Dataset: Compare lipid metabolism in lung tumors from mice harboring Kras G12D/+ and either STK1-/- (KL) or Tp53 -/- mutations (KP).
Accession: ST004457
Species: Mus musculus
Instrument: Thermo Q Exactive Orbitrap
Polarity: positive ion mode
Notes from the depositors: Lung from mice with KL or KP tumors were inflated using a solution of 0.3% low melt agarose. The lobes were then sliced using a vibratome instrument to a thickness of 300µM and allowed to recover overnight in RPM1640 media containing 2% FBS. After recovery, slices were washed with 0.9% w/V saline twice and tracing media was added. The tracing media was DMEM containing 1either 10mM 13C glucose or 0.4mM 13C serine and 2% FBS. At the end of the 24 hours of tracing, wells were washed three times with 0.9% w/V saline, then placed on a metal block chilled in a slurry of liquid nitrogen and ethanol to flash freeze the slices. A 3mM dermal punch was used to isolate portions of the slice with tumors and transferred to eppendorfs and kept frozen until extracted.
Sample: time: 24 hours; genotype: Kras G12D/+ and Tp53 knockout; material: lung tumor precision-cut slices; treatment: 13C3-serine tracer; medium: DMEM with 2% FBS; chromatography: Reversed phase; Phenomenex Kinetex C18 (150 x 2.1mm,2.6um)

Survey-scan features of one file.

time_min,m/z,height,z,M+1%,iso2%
11.26,1727.119,1.0e6,1,58,-
11.26,932.769,8.5e5,1,64,-
11.26,934.862,8.3e5,1,48,-
11.26,1480.067,5.6e5,-,-,-
11.26,674.583,5.2e5,-,-,-
11.27,950.816,1.1e6,1,77,-
11.27,1649.083,8.5e5,1,87,-
11.27,796.562,7.4e5,-,-,-
11.27,531.547,7.3e5,-,-,-
11.28,809.604,4.6e6,1,44,17
11.28,903.810,4.6e6,-,-,-
11.28,692.593,1.4e6,-,-,-
11.28,822.563,1.4e6,-,-,-
11.28,827.662,1.3e6,1,60,-
11.28,862.820,1.1e6,-,-,-
11.28,953.825,1.1e6,-,-,-
11.28,936.837,9.1e5,-,-,-
11.28,853.557,7.2e5,-,-,-
11.28,803.598,6.9e5,-,-,-
11.28,788.506,6.8e5,-,-,-
11.28,827.730,5.4e5,-,-,-
11.28,856.569,2.2e6,-,-,-
11.28,930.847,1.5e6,-,-,-
11.28,658.525,9.9e5,1,51,-
11.28,1652.095,7.0e5,-,-,-
11.28,796.584,6.1e5,1,58,-
11.28,686.511,5.6e5,-,-,-
11.29,512.197,4.3e6,-,-,-
11.29,734.568,3.0e6,-,-,-
11.29,799.584,1.9e6,-,-,-
11.29,649.400,1.8e6,1,48,-
11.29,926.807,1.6e6,-,-,-
11.29,565.518,7.2e5,-,-,-
11.29,1723.098,6.5e5,-,-,-
11.30,887.005,2.5e6,2,96,-
11.30,1261.814,1.7e6,1,108,40
11.30,1773.004,1.6e6,1,95,55
11.30,859.757,1.4e6,1,39,-
11.30,1662.104,8.5e5,1,93,-
11.30,686.555,5.7e5,-,-,-
11.31,828.553,3.8e6,1,63,-
11.31,927.810,3.6e6,-,-,-
11.31,840.574,3.0e6,1,60,-
11.31,727.574,1.8e6,1,41,-
11.31,857.573,1.2e6,-,-,-
11.31,826.726,1.2e6,-,-,-
11.31,1627.949,1.1e6,1,49,-
11.31,1726.114,1.1e6,-,-,-
11.31,714.505,1.1e6,-,-,-
11.31,802.594,1.1e6,-,-,-
11.31,823.567,6.7e5,-,-,-
11.31,805.605,5.8e5,-,-,-
11.31,860.313,5.8e5,-,-,-
11.31,775.574,5.4e5,-,-,-
11.32,856.594,2.7e6,1,48,13
11.32,798.564,2.1e6,-,-,-
11.32,873.621,2.0e6,1,56,-
11.32,823.547,1.8e6,1,38,-
11.32,844.614,1.2e6,1,61,-
11.32,513.200,8.2e5,-,-,-
11.32,863.825,7.4e5,-,-,-
11.32,800.580,6.3e5,1,73,-
11.32,1675.098,6.1e5,-,-,-
11.32,1479.062,5.6e5,-,-,-
11.32,520.508,5.2e5,-,-,-
11.33,837.573,1.5e6,1,43,-
11.33,1026.693,1.0e6,1,57,-
11.33,1676.102,1.0e6,-,-,-
11.33,970.718,9.6e5,1,52,-
11.33,733.449,8.5e5,-,-,-
11.33,932.860,6.4e5,-,-,-
11.33,804.971,5.9e5,-,-,-
11.33,1458.052,5.7e5,-,-,-
11.33,868.589,5.6e5,-,-,-
11.34,765.537,5.7e6,1,63,21
11.34,813.976,1.9e6,2,106,-
11.34,1505.077,1.3e6,-,-,-
11.34,1699.100,1.1e6,1,95,87
11.34,797.530,9.2e5,-,-,-
11.34,1626.947,8.8e5,-,-,-
11.34,1434.053,7.2e5,1,110,-
11.34,1553.077,6.6e5,1,43,-
11.34,1617.094,6.3e5,1,148,-
11.35,799.547,5.6e6,1,42,13
11.35,662.511,3.1e6,1,38,-
11.35,841.558,2.3e6,-,-,-
11.35,805.574,2.1e6,1,45,-
11.35,734.550,1.8e6,-,-,-
11.35,820.548,7.9e5,1,48,-
11.35,1651.090,6.1e5,-,-,-
11.35,821.530,5.5e5,-,-,-
11.35,1422.052,5.5e5,1,95,-
11.35,1484.067,2.7e6,1,80,53
11.35,736.490,1.9e6,1,54,-
11.35,776.520,1.4e6,1,50,-
11.35,1508.070,8.2e5,1,81,-
11.35,1703.115,7.2e5,-,-,-
11.35,1627.088,6.0e5,1,80,-
11.35,1724.104,5.2e5,-,-,-
11.36,1506.082,1.1e6,-,-,-
11.36,1529.078,1.1e6,1,92,57
11.36,563.539,5.9e5,-,-,-
11.36,935.560,5.7e5,-,-,-
11.36,1526.077,5.5e5,1,104,-
11.37,913.579,5.7e6,1,51,16
11.37,842.561,5.8e5,-,-,-
11.37,933.615,5.4e5,-,-,-
11.38,813.573,5.1e6,1,44,-
11.38,752.519,5.1e6,1,45,-
11.38,796.547,3.0e6,1,49,-
11.38,782.569,1.2e6,1,47,-
11.38,1677.107,6.3e5,-,-,-
11.39,712.490,5.5e6,1,51,-
11.39,834.524,1.4e6,-,-,-
11.39,789.574,1.4e6,1,50,-
11.39,923.637,1.4e6,1,52,-
11.39,824.750,1.1e6,-,-,-
11.39,820.569,9.7e5,-,-,-
11.39,736.585,9.1e5,-,-,-
11.39,841.667,7.8e5,-,-,-
11.39,982.565,7.8e5,1,82,-
11.39,1725.108,7.6e5,-,-,-
11.39,826.594,6.8e5,1,71,-
11.39,987.522,6.1e5,-,-,-
11.40,715.574,3.9e6,1,43,-
11.40,533.529,2.7e6,1,41,-
11.40,897.018,1.4e6,2,99,-
11.40,772.547,1.4e6,1,61,-
11.40,780.574,1.1e6,-,-,-
11.40,732.949,8.4e5,2,74,-
11.40,698.556,7.1e5,-,-,-
11.40,824.578,6.9e5,-,-,-
11.40,782.722,6.1e5,-,-,-
11.40,811.526,5.7e5,-,-,-
11.40,517.446,5.4e5,-,-,-
11.40,786.563,5.3e5,-,-,-
11.40,914.610,5.2e5,-,-,-
11.41,814.595,1.0e6,-,-,-
11.41,850.748,7.9e5,1,67,-
11.42,591.534,3.7e6,1,42,-
11.42,768.579,3.1e6,1,40,17
11.42,825.692,2.2e6,1,57,-
11.42,550.555,2.1e6,1,45,-
11.42,745.585,1.5e6,1,47,-
11.42,1281.839,1.4e6,1,59,-
11.42,738.542,9.8e5,-,-,-
11.42,523.471,9.7e5,-,-,-
11.42,595.559,8.7e5,-,-,-
11.42,900.712,7.6e5,-,-,-
11.42,785.605,5.7e6,1,43,14
11.42,775.714,1.5e6,-,-,-
11.42,823.988,1.3e6,2,80,-
11.42,547.471,1.2e6,-,-,-
11.42,1464.892,8.1e5,1,74,-
11.42,763.547,6.8e5,-,-,-
11.42,764.750,6.4e5,-,-,-
11.42,801.563,6.0e5,1,60,-
11.43,924.800,5.7e6,1,62,-
11.43,784.584,3.6e6,1,42,-
11.43,907.636,3.3e6,1,54,32
11.43,735.572,1.5e6,-,-,-
11.43,1255.787,1.4e6,1,64,28
11.43,1702.114,1.4e6,-,-,-
11.43,842.590,1.2e6,-,-,-
11.43,862.760,1.2e6,1,64,-
11.43,534.487,1.1e6,1,50,-
11.43,760.584,1.1e6,1,65,-
11.43,617.549,8.6e5,-,-,-
11.43,899.709,7.3e5,-,-,-
11.43,760.510,6.3e5,-,-,-
11.43,1704.125,6.1e5,1,90,-
11.43,1678.112,6.0e5,-,-,-
11.43,818.561,5.8e5,-,-,-
11.43,886.785,5.8e5,-,-,-
11.43,1534.083,5.6e5,1,117,-
11.44,516.425,1.8e6,1,38,-
11.44,672.540,1.1e6,1,39,-
11.44,819.594,7.5e5,-,-,-
11.44,826.534,6.9e5,-,-,-
11.44,741.541,6.5e5,-,-,-
11.44,1624.446,6.5e5,-,-,-
11.44,850.558,6.1e5,-,-,-
11.44,607.492,5.8e5,-,-,-
11.45,564.428,2.3e6,-,-,-
11.45,747.535,1.4e6,-,-,-
11.45,803.538,8.7e5,-,-,-
11.45,886.821,8.4e5,1,67,-
11.45,766.521,8.0e5,-,-,-
11.45,821.572,7.5e5,-,-,-
11.45,805.605,6.1e5,1,67,-
11.45,561.523,5.2e5,-,-,-
11.45,829.677,5.2e5,-,-,-
11.46,646.581,3.3e6,1,52,12
11.46,742.537,2.6e6,1,45,-
11.46,507.513,1.5e6,-,-,-
11.46,843.593,7.0e5,-,-,-
11.47,835.620,2.9e6,1,54,14
11.47,688.527,2.4e6,1,43,-
11.47,722.562,1.9e6,-,-,-
11.47,894.601,1.2e6,1,61,-
11.47,691.574,1.2e6,1,48,-
11.47,540.498,1.0e6,-,-,-
11.47,745.551,7.2e5,-,-,-
11.48,746.533,2.5e6,-,-,-
11.48,802.535,1.7e6,-,-,-
11.48,637.555,1.6e6,1,46,-
11.48,589.554,1.1e6,-,-,-
11.48,849.584,8.3e5,1,52,-
11.48,1448.067,7.9e5,1,63,-
11.48,747.563,6.3e5,-,-,-
11.49,897.583,1.8e6,1,59,-
11.49,641.550,1.5e6,1,52,-
11.49,1510.083,1.5e6,1,104,-
11.49,918.604,1.4e6,1,56,-
11.49,901.579,8.0e5,-,-,-
11.49,748.583,7.5e5,-,-,-
11.49,524.539,6.7e5,-,-,-
11.49,1526.099,6.2e5,-,-,-
11.49,1474.083,1.7e6,1,96,50
11.49,1479.114,1.3e6,1,85,-
11.49,782.576,8.9e5,-,-,-
11.49,1591.128,6.0e5,1,118,-
11.50,1512.096,3.8e6,1,88,-
11.50,1421.104,3.7e6,1,71,38
11.50,1433.104,3.4e6,1,93,43
11.50,636.496,2.7e6,1,45,-
11.50,1426.135,1.7e6,1,96,44
11.50,777.547,1.4e6,-,-,-
11.50,1588.115,1.3e6,1,100,-
11.50,864.639,8.9e5,1,61,-
11.50,666.506,8.3e5,-,-,-
11.51,681.522,5.6e6,1,36,11
11.51,1507.120,1.2e6,1,88,-
11.51,779.554,6.5e5,-,-,-
11.52,873.584,4.7e6,1,54,18
11.52,685.567,5.3e5,-,-,-
11.53,690.543,4.4e6,-,-,-
11.53,613.555,3.8e6,1,45,-
11.53,1564.115,2.5e6,1,77,41
11.53,1557.134,2.4e6,1,102,55
11.53,776.579,2.2e6,-,-,-
11.53,712.525,1.7e6,1,47,-
11.53,870.599,1.3e6,-,-,-
11.53,1610.114,1.2e6,1,69,-
11.53,694.602,9.9e5,-,-,-
11.53,1443.084,9.8e5,-,-,-
11.53,712.722,8.8e5,-,-,-
11.53,1393.108,7.3e5,-,-,-
11.54,962.040,1.8e6,2,83,-
11.54,1518.118,7.9e5,-,-,-
11.54,836.521,7.0e5,-,-,-
11.54,1364.095,6.2e5,-,-,-
11.55,579.534,5.1e6,1,52,9
11.55,768.574,1.7e6,-,-,-
11.55,875.004,1.3e6,-,-,-
11.55,1266.846,7.2e5,-,-,-
11.55,508.516,7.1e5,-,-,-
11.55,751.547,6.6e5,-,-,-
11.56,1560.099,2.3e6,1,126,71
11.56,793.557,2.3e6,1,35,-
11.56,1465.093,1.8e6,-,-,-
11.56,810.599,1.4e6,-,-,-
11.56,812.582,7.9e5,-,-,-
11.56,974.547,6.8e5,-,-,-
11.56,1437.072,3.3e6,-,-,-
11.56,520.508,2.9e6,1,39,-
11.56,1533.135,1.5e6,1,134,84
11.56,538.518,1.1e6,-,-,-
11.56,777.582,8.3e5,-,-,-
11.56,801.976,8.1e5,2,125,-
11.56,1586.115,7.4e5,-,-,-
11.57,833.577,2.2e6,-,-,-
11.57,1424.068,2.1e6,1,85,-
11.57,961.539,1.7e6,-,-,-
11.57,1571.109,1.5e6,1,90,42
11.57,875.506,1.1e6,-,-,-
11.57,762.542,9.8e5,-,-,-
11.57,1237.814,7.9e5,-,-,-
11.57,1595.104,7.6e5,-,-,-
11.58,812.521,3.9e6,1,47,17
11.58,1396.073,9.6e5,-,-,-
11.58,670.480,8.7e5,-,-,-
11.58,1420.034,8.6e5,-,-,-
11.58,1749.001,6.7e5,1,121,-
11.58,1563.112,5.4e5,-,-,-
11.59,1436.068,3.7e6,-,-,-
11.59,744.493,1.7e6,1,39,-
11.59,718.577,1.0e6,-,-,-
11.59,860.313,9.8e5,-,-,-
11.59,1520.081,9.2e5,1,100,-
11.59,1587.118,5.5e5,-,-,-
11.60,712.556,4.0e6,1,41,64
11.60,1474.083,2.6e6,1,84,-
11.60,1621.124,1.4e6,1,85,-
11.60,1434.050,1.3e6,1,79,-
11.60,716.570,1.1e6,-,-,-
11.60,715.744,9.1e5,-,-,-
11.60,797.580,9.0e5,-,-,-
11.60,750.505,7.9e5,-,-,-
11.60,1518.069,5.9e5,-,-,-
11.61,512.197,5.2e6,1,26,-
11.61,733.957,1.2e6,-,-,-
11.61,772.512,1.2e6,-,-,-
11.61,867.585,1.0e6,-,-,-
11.61,978.759,8.0e5,-,-,-
11.61,1509.130,7.8e5,1,75,-
11.61,1238.816,7.1e5,-,-,-
11.62,1450.082,4.1e6,1,99,40
11.62,1263.829,3.6e6,1,80,-
11.62,735.572,1.1e6,-,-,-
11.62,772.547,8.2e5,-,-,-
11.62,1445.038,7.6e5,-,-,-
11.62,1445.077,7.4e5,-,-,-
11.62,765.585,7.3e5,-,-,-
11.62,676.527,6.8e5,-,-,-
11.62,648.628,5.3e5,-,-,-
11.63,888.013,4.5e6,1,67,-
11.63,1775.018,2.2e6,1,84,-
11.63,748.548,1.6e6,-,-,-
11.63,1483.094,1.2e6,1,98,-
11.63,630.617,6.6e5,-,-,-
11.63,763.510,6.2e5,-,-,-
11.63,664.490,5.6e6,1,39,7
11.63,814.983,4.3e6,2,87,-
11.63,720.494,4.2e6,1,46,-
11.63,1496.092,2.7e6,1,94,73
11.63,1494.051,1.1e6,1,91,-
11.63,1612.129,8.0e5,1,99,-
11.63,810.680,7.6e5,-,-,-
11.63,879.007,6.6e5,-,-,-
11.63,1245.820,6.4e5,-,-,-
11.64,738.541,5.4e6,1,42,-
11.64,657.234,4.7e6,1,35,-
11.64,817.569,3.7e6,-,-,-
11.64,777.563,3.3e6,1,47,-
11.64,704.523,2.3e6,1,36,-
11.64,1628.960,2.3e6,1,79,37
11.64,1265.840,1.4e6,-,-,-
11.64,826.557,1.3e6,1,50,90
11.64,1584.124,9.4e5,-,-,-
11.64,1589.132,9.2e5,-,-,-
11.64,701.560,7.5e5,-,-,-
11.64,678.505,6.4e5,-,-,-
11.65,888.514,4.7e6,2,63,-
11.65,770.559,2.9e6,-,-,-
11.65,972.733,2.2e6,1,68,36
11.65,841.567,1.8e6,-,-,-
11.65,715.546,1.8e6,-,-,-
11.65,726.507,1.6e6,1,39,-
11.65,802.558,8.7e5,-,-,-
11.65,766.592,7.7e5,1,54,-
11.65,547.471,6.7e5,-,-,-
11.65,1597.123,6.6e5,-,-,-
11.65,523.471,6.5e5,-,-,-
11.65,824.749,6.3e5,-,-,-
11.65,749.551,6.0e5,-,-,-
11.65,1403.030,5.5e5,-,-,-
11.66,734.458,1.0e6,-,-,-
11.66,930.847,8.0e5,1,65,-
11.66,1176.816,7.8e5,-,-,-
11.66,1471.054,7.3e5,-,-,-
11.66,831.591,6.5e5,-,-,-
11.66,699.246,5.7e5,-,-,-
11.66,766.560,5.5e5,-,-,-
11.67,971.788,2.0e6,1,55,-
11.67,691.546,2.0e6,1,18,-
11.67,857.636,1.4e6,1,62,-
11.67,702.506,1.0e6,-,-,-
11.67,802.594,8.4e5,-,-,-
11.67,1565.130,8.0e5,-,-,-
11.67,928.590,6.5e5,-,-,-
11.68,714.541,3.9e6,-,-,-
11.68,908.621,2.5e6,1,72,-
11.68,678.543,1.7e6,1,48,-
11.68,880.585,1.5e6,1,58,-
11.68,542.540,1.2e6,-,-,-
11.68,737.639,1.0e6,-,-,-
11.68,700.528,8.4e5,-,-,-
11.68,827.616,8.4e5,1,72,-
11.68,774.563,8.4e5,-,-,-
11.68,862.821,8.1e5,-,-,-
11.68,673.499,7.4e5,-,-,-
11.68,1554.074,6.1e5,-,-,-
11.69,631.565,5.4e6,1,45,18
11.69,891.594,2.3e6,1,74,-
11.69,818.570,2.2e6,1,46,-
11.69,1580.109,1.8e6,1,140,95
11.69,836.591,1.8e6,-,-,-
11.69,524.530,1.8e6,-,-,-
11.69,798.599,1.1e6,-,-,-
11.69,825.693,8.6e5,-,-,-
11.69,1573.124,6.9e5,-,-,-
11.69,1476.099,1.7e6,1,81,51
11.69,1428.042,1.5e6,1,77,-
11.69,788.558,1.5e6,1,45,-
11.69,1500.100,1.1e6,1,79,-
11.69,1467.910,8.4e5,-,-,-
11.69,926.807,7.9e5,-,-,-
11.69,666.506,7.7e5,-,-,-
11.69,1518.128,7.0e5,-,-,-
